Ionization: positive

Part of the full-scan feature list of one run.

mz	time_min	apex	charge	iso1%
635.083	4.16	1.4e1	-	-
232.186	4.17	6.1e1	-	-
664.028	4.17	4.4e1	-	-
330.541	4.17	2.5e1	-	-
1168.158	4.17	1.6e1	-	-
900.573	4.17	1.6e1	-	-
551.106	4.18	7.4e1	-	-
566.622	4.18	6.6e1	-	-
303.131	4.18	6.4e1	-	-
181.049	4.19	5.8e1	-	-
970.136	4.19	1.5e1	-	-
1159.226	4.20	2.1e1	-	-
389.153	4.20	1.5e1	-	-
581.108	4.21	3.3e1	-	-
757.168	4.22	5.2e1	1	47
177.052	4.22	2.4e1	-	-
493.112	4.23	7.1e1	-	-
634.174	4.23	4.6e1	-	-
186.959	4.23	2.4e1	-	-
111.024	4.23	2.2e1	-	-
330.225	4.24	3.9e1	-	-
581.121	4.24	3.8e1	-	-
186.953	4.24	2.4e1	-	-
130.011	4.24	1.4e1	-	-
128.954	4.25	3.7e1	-	-
130.971	4.25	3.6e1	-	-
1245.135	4.28	6.2e1	-	-
1227.181	4.28	2.7e1	-	-
653.033	4.28	2.1e1	-	-
552.275	4.29	7.0e1	-	-
651.044	4.29	5.9e1	-	-
1212.194	4.29	4.8e1	-	-
529.014	4.29	4.7e1	1	22
594.123	4.29	3.7e1	-	-
1213.198	4.30	6.2e1	-	-
633.089	4.30	5.3e1	-	-
694.038	4.30	1.6e1	-	-
537.211	4.30	2.4e1	-	-
339.062	4.31	5.4e1	-	-
113.969	4.32	5.2e1	-	-
435.212	4.32	2.2e1	-	-
186.961	4.32	2.2e1	-	-
112.019	4.34	1.6e1	-	-
158.964	4.36	8.3e1	-	-
593.113	4.36	4.9e1	-	-
130.969	4.36	4.5e1	-	-
339.058	4.36	2.9e1	-	-
128.957	4.36	3.9e1	-	-
332.198	4.36	3.0e1	-	-
141.961	4.37	2.9e1	-	-
236.176	4.37	1.4e1	-	-
536.192	4.38	7.1e1	-	-
577.116	4.38	3.6e1	-	-
613.130	4.38	1.6e1	-	-
355.091	4.39	5.7e1	-	-
542.176	4.40	3.6e1	-	-
537.205	4.40	1.9e1	-	-
623.082	4.41	5.2e1	-	-
1464.168	4.42	4.3e1	1	107
840.049	4.42	4.1e1	-	-
1271.218	4.42	3.5e1	-	-
651.579	4.42	2.2e1	-	-
465.107	4.42	1.9e1	-	-
801.129	4.43	7.4e1	-	-
219.100	4.43	5.6e1	-	-
373.225	4.43	4.7e1	-	-
648.106	4.43	4.2e1	-	-
650.094	4.43	1.4e1	-	-
804.041	4.45	2.3e1	-	-
518.182	4.46	2.8e1	-	-
346.223	4.47	3.9e1	-	-
611.125	4.48	7.7e1	-	-
737.020	4.48	5.5e1	-	-
593.114	4.49	5.8e1	-	-
113.969	4.49	5.3e1	-	-
737.690	4.49	1.5e1	-	-
130.971	4.50	4.6e1	-	-
102.019	4.50	2.0e1	-	-
374.215	4.51	7.3e1	1	21
359.214	4.51	3.3e1	-	-
111.024	4.51	3.1e1	-	-
578.132	4.51	2.2e1	-	-
803.166	4.52	3.2e1	-	-
682.092	4.52	8.0e1	-	-
777.028	4.53	4.9e1	1	67
699.081	4.53	3.1e1	-	-
566.118	4.53	3.0e1	-	-
128.957	4.54	4.4e1	-	-
594.126	4.54	2.7e1	-	-
701.088	4.54	2.3e1	-	-
358.289	4.54	2.2e1	-	-
141.961	4.57	3.2e1	-	-
423.109	4.57	2.7e1	-	-
114.977	4.57	1.5e1	-	-
756.128	4.58	4.8e1	-	-
809.124	4.58	3.6e1	-	-
632.293	4.58	3.0e1	-	-
128.959	4.59	4.0e1	-	-
143.115	4.59	1.9e1	-	-
819.139	4.60	8.3e1	-	-
316.211	4.60	4.6e1	-	-
841.066	4.60	3.4e1	-	-
363.129	4.61	7.1e1	1	16
342.202	4.61	6.0e1	-	-
578.126	4.61	2.4e1	-	-
107.076	4.62	2.3e1	-	-
112.020	4.62	1.6e1	-	-
591.132	4.63	2.6e1	-	-
369.100	4.63	3.0e1	-	-
323.112	4.64	3.9e1	-	-
702.098	4.64	2.4e1	-	-
437.962	4.64	1.7e1	-	-
596.128	4.65	5.0e1	-	-
764.061	4.65	3.6e1	-	-
672.343	4.65	3.6e1	-	-
691.109	4.65	2.7e1	-	-
137.059	4.65	1.8e1	-	-
722.024	4.65	1.5e1	-	-
311.119	4.66	8.3e1	-	-
668.118	4.66	7.8e1	-	-
504.159	4.66	7.6e1	-	-
723.042	4.66	1.5e1	-	-
112.962	4.66	1.4e1	-	-
789.158	4.68	3.7e1	-	-
158.002	4.68	2.6e1	-	-
540.202	4.69	2.9e1	-	-
186.960	4.69	2.6e1	-	-
111.986	4.71	1.6e1	-	-
110.022	4.71	1.4e1	-	-
287.045	4.72	7.3e1	-	-
950.063	4.73	3.1e1	-	-
951.047	4.73	2.7e1	-	-
831.168	4.74	3.6e1	-	-
625.140	4.74	6.0e1	-	-
344.239	4.76	6.3e1	-	-
698.675	4.76	1.8e1	-	-
130.013	4.77	1.8e1	-	-
102.018	4.77	1.7e1	-	-
169.975	4.77	1.5e1	-	-
141.965	4.78	3.2e1	-	-
411.186	4.79	2.2e1	-	-
111.024	4.81	3.2e1	-	-
128.955	4.82	4.1e1	-	-
757.144	4.84	2.9e1	-	-
463.097	4.84	2.3e1	-	-
817.140	4.84	1.8e1	-	-
377.165	4.84	1.8e1	-	-
428.048	4.85	6.1e1	-	-
1655.218	4.85	5.9e1	-	-
857.094	4.85	3.5e1	-	-
209.152	4.85	3.7e1	-	-
1571.292	4.86	5.8e1	1	100
813.120	4.86	4.6e1	-	-
826.078	4.87	4.5e1	-	-
809.113	4.87	3.7e1	-	-
1626.196	4.87	3.3e1	1	67
1594.201	4.88	5.2e1	-	-
798.115	4.88	5.0e1	-	-
1596.236	4.88	4.3e1	-	-
787.152	4.88	3.5e1	-	-
1565.238	4.88	2.6e1	-	-
1593.246	4.88	1.4e1	-	-
413.046	4.89	3.7e1	2	43
770.386	4.90	2.9e1	-	-
186.960	4.91	2.8e1	-	-
677.135	4.92	4.4e1	-	-
851.202	4.93	2.3e1	-	-
115.971	4.93	1.6e1	-	-
130.971	4.94	5.2e1	-	-
578.126	4.94	3.6e1	-	-
706.258	4.94	2.2e1	-	-
207.064	4.95	5.9e1	-	-
225.071	4.95	3.0e1	-	-
581.122	4.96	8.0e1	-	-
624.250	4.96	4.8e1	-	-
271.087	4.96	1.8e1	-	-
495.113	4.96	4.1e1	-	-
568.140	4.97	3.0e1	-	-
314.266	4.97	2.6e1	-	-
700.148	4.98	7.5e1	-	-
991.200	4.98	3.5e1	-	-
111.984	4.98	1.7e1	-	-
877.097	4.98	1.6e1	-	-
113.969	4.99	5.2e1	-	-
594.225	5.00	4.8e1	-	-
510.207	5.01	6.0e1	-	-
110.021	5.02	1.7e1	-	-
565.127	5.03	7.7e1	-	-
701.137	5.03	4.8e1	-	-
515.167	5.03	3.9e1	-	-
209.149	5.04	6.8e1	-	-
701.128	5.04	5.8e1	-	-
111.023	5.04	4.1e1	-	-
128.959	5.05	4.5e1	-	-
534.182	5.06	3.0e1	-	-
803.131	5.06	1.5e1	-	-
831.139	5.07	3.8e1	1	56
141.963	5.08	4.6e1	-	-
559.125	5.10	2.2e1	-	-
307.096	5.11	6.0e1	-	-
